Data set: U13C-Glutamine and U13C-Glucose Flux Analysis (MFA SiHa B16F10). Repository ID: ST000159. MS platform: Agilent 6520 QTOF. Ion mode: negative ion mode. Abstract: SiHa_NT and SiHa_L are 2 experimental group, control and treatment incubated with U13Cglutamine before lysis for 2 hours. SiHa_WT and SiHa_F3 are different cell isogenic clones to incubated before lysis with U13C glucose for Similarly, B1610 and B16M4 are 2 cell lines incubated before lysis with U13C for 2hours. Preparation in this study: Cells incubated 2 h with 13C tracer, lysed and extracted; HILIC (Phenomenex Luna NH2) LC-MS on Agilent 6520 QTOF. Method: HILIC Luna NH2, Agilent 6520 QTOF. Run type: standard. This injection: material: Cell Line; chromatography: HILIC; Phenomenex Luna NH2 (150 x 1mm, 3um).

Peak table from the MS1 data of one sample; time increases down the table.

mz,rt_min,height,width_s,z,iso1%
202.053,12.50,8.3e2,47,-,-
196.992,12.51,9.7e2,9,-,-
255.021,12.51,7.5e2,17,-,-
361.187,12.53,1.1e3,16,-,-
233.044,12.55,1.5e3,7,-,-
234.922,12.55,1.0e3,18,-,-
291.102,12.55,7.6e2,21,-,-
1041.038,12.56,7.5e2,27,-,-
443.133,12.60,1.0e3,24,-,-
288.909,12.60,8.5e2,37,-,-
331.101,12.60,7.9e2,8,-,-
177.039,12.61,1.3e3,5,-,-
228.930,12.61,8.8e2,31,-,-
138.941,12.63,1.1e3,14,-,-
406.161,12.63,1.0e3,34,-,-
334.146,12.63,7.9e2,9,-,-
331.104,12.66,9.4e2,45,-,-
258.922,12.66,8.2e2,22,-,-
275.108,12.68,1.1e3,9,-,-
465.169,12.68,1.0e3,13,-,-
388.139,12.68,7.6e2,10,-,-
234.926,12.70,9.3e2,10,-,-
253.020,12.73,1.5e3,53,-,-
345.094,12.73,1.1e3,18,-,-
285.099,12.75,1.7e3,45,-,-
250.076,12.75,1.1e3,6,-,-
254.906,12.76,9.2e2,29,-,-
489.285,12.76,8.5e2,16,-,-
465.155,12.76,8.5e2,9,-,-
999.921,12.78,1.7e3,110,-,-
138.944,12.78,1.2e3,7,-,-
202.050,12.80,8.9e2,27,-,-
304.169,12.81,8.1e2,7,-,-
345.090,12.83,1.5e3,71,-,-
211.076,12.83,8.5e2,51,-,-
192.069,12.85,1.5e3,41,-,-
138.941,12.85,1.2e3,57,-,-
196.996,12.85,9.1e2,16,-,-
336.900,12.85,7.8e2,37,-,-
314.025,12.85,7.7e2,6,-,-
201.024,12.86,1.1e3,32,-,-
271.097,12.88,1.6e3,11,-,-
143.107,12.88,1.3e3,28,-,-
1041.042,12.88,7.6e2,28,-,-
339.034,12.88,7.3e2,28,-,-
255.235,12.90,1.2e3,10,-,-
475.302,12.90,8.4e2,19,-,-
250.073,12.90,8.0e2,14,-,-
416.269,12.93,1.3e3,12,-,-
235.180,12.93,1.2e3,66,-,-
473.285,12.95,9.1e2,57,-,-
232.061,12.95,7.6e2,10,-,-
880.022,12.96,1.0e3,80,-,-
263.010,12.96,8.4e2,22,-,-
233.046,12.98,1.6e3,47,-,-
442.134,12.98,7.6e2,12,-,-
146.028,13.00,1.2e3,61,-,-
361.186,13.00,8.2e2,25,-,-
448.267,13.00,7.2e2,50,-,-
258.920,13.01,1.1e3,15,-,-
388.133,13.01,9.9e2,20,-,-
291.096,13.01,9.2e2,7,-,-
475.295,13.01,8.6e2,30,-,-
274.053,13.03,1.5e3,64,-,-
285.048,13.03,9.5e2,14,-,-
443.135,13.03,7.9e2,15,-,-
277.121,13.03,7.4e2,35,-,-
253.020,13.05,1.5e3,69,-,-
261.128,13.05,1.0e3,30,-,-
289.063,13.06,1.2e3,33,-,-
304.169,13.06,8.4e2,45,-,-
956.975,13.08,1.2e3,40,-,-
433.291,13.10,1.5e3,58,-,-
404.229,13.10,7.4e2,56,-,-
457.287,13.10,7.3e2,8,-,-
294.895,13.11,7.5e2,8,-,-
202.054,13.11,7.4e2,26,-,-
193.055,13.15,1.5e3,48,-,-
406.157,13.15,8.9e2,23,-,-
465.163,13.16,8.7e2,13,-,-
465.151,13.18,1.0e3,16,-,-
449.290,13.18,9.8e2,18,-,-
177.038,13.20,1.3e3,8,-,-
304.060,13.20,1.1e3,10,-,-
210.929,13.20,9.7e2,15,-,-
361.186,13.20,8.2e2,9,-,-
404.234,13.20,8.1e2,14,-,-
475.301,13.21,1.0e3,21,-,-
61.989,13.21,9.6e2,26,-,-
288.068,13.21,8.5e2,29,-,-
271.098,13.23,1.7e3,47,-,-
208.071,13.23,1.4e3,105,-,-
196.994,13.25,1.0e3,31,-,-
198.964,13.26,8.6e2,9,-,-
291.099,13.26,8.4e2,7,-,-
581.367,13.26,7.9e2,21,-,-
249.033,13.28,1.7e3,36,-,-
288.906,13.28,1.7e3,7,-,-
275.105,13.28,1.5e3,77,-,-
997.013,13.28,7.2e2,44,-,-
232.063,13.31,8.2e2,67,-,-
201.026,13.35,9.3e2,11,-,-
339.032,13.36,9.1e2,16,-,-
966.997,13.40,1.4e3,58,-,-
388.136,13.40,7.5e2,23,-,-
416.269,13.41,1.2e3,27,-,-
389.115,13.41,8.3e2,17,-,-
312.986,13.41,7.6e2,30,-,-
254.958,13.45,8.8e2,25,-,-
289.061,13.48,1.2e3,10,-,-
201.024,13.48,8.2e2,16,-,-
327.016,13.51,1.1e3,14,-,-
347.095,13.51,8.6e2,24,-,-
465.165,13.51,8.1e2,19,-,-
304.061,13.53,1.1e3,16,-,-
331.267,13.53,1.0e3,42,-,-
250.074,13.53,7.7e2,7,-,-
285.099,13.55,1.5e3,47,-,-
448.266,13.56,8.4e2,7,-,-
432.267,13.60,9.0e2,12,-,-
146.031,13.60,8.1e2,15,-,-
982.998,13.61,1.5e3,110,-,-
489.289,13.61,9.1e2,47,-,-
314.026,13.61,7.4e2,18,-,-
291.100,13.61,7.3e2,11,-,-
210.930,13.66,1.6e3,26,-,-
195.045,13.66,1.2e3,17,-,-
294.888,13.66,1.0e3,16,-,-
146.036,13.66,1.0e3,4,-,-
177.036,13.66,9.6e2,22,-,-
457.287,13.66,8.0e2,22,-,-
174.060,13.68,1.7e3,17,-,-
253.022,13.68,1.2e3,8,-,-
475.301,13.68,1.2e3,22,-,-
414.251,13.70,7.9e2,25,-,-
352.856,13.71,7.9e2,40,-,-
194.937,13.73,1.6e3,31,-,-
304.065,13.73,1.0e3,10,-,-
361.190,13.73,9.0e2,51,-,-
258.920,13.75,1.6e3,45,-,-
434.291,13.75,7.8e2,18,-,-
235.182,13.76,1.2e3,55,-,-
366.885,13.76,8.8e2,18,-,-
294.892,13.76,8.5e2,9,-,-
233.046,13.80,1.3e3,22,-,-
227.202,13.80,9.5e2,23,-,-
176.977,13.80,9.2e2,10,-,-
201.026,13.80,8.2e2,42,-,-
120.038,13.80,8.2e2,27,-,-
173.077,13.80,7.9e2,75,-,-
268.902,13.80,7.4e2,32,-,-
195.049,13.81,1.6e3,10,-,-
416.263,13.81,1.3e3,22,1,35
235.111,13.81,7.9e2,25,-,-
366.888,13.83,9.4e2,29,-,-
274.880,13.83,8.8e2,32,-,-
404.234,13.85,1.0e3,20,-,-
463.280,13.85,8.9e2,20,-,-
274.056,13.86,1.0e3,8,-,-
214.915,13.90,1.3e3,55,-,-
249.031,13.91,1.5e3,14,-,-
432.263,13.91,1.2e3,33,-,-
448.265,13.91,8.1e2,17,-,-
177.037,13.93,9.7e2,9,-,-
352.860,13.93,8.5e2,17,-,-
196.902,13.93,8.4e2,14,-,-
441.133,13.95,1.0e3,26,-,-
390.251,13.95,8.1e2,32,-,-
268.899,13.95,7.8e2,24,-,-
493.308,13.95,7.7e2,12,-,-
304.062,13.96,9.7e2,35,-,-
193.057,13.98,9.2e2,11,-,-
196.908,13.98,8.0e2,15,-,-
271.096,14.01,1.3e3,12,-,-
314.023,14.03,1.2e3,28,-,-
473.289,14.05,1.4e3,74,-,-
146.029,14.05,9.2e2,19,-,-
211.075,14.05,8.5e2,6,-,-
171.137,14.06,7.7e2,14,-,-
416.267,14.08,1.4e3,52,-,-
643.361,14.08,7.2e2,66,-,-
235.181,14.10,9.0e2,46,-,-
274.057,14.10,7.7e2,8,-,-
177.039,14.11,1.1e3,21,-,-
489.293,14.11,8.8e2,24,-,-
459.303,14.13,9.1e2,48,-,-
233.049,14.15,1.5e3,9,-,-
448.271,14.15,7.5e2,12,-,-
192.069,14.16,1.3e3,74,-,-
345.091,14.16,8.6e2,6,-,-
327.016,14.16,7.6e2,14,-,-
150.935,14.18,1.2e3,31,-,-
404.229,14.18,9.3e2,14,-,-
434.282,14.18,7.5e2,12,-,-
134.968,14.20,8.0e2,6,-,-
271.099,14.21,1.1e3,17,-,-
171.141,14.21,9.2e2,23,-,-
459.308,14.21,9.0e2,8,-,-
174.060,14.23,1.3e3,31,-,-
673.371,14.23,1.2e3,12,-,-
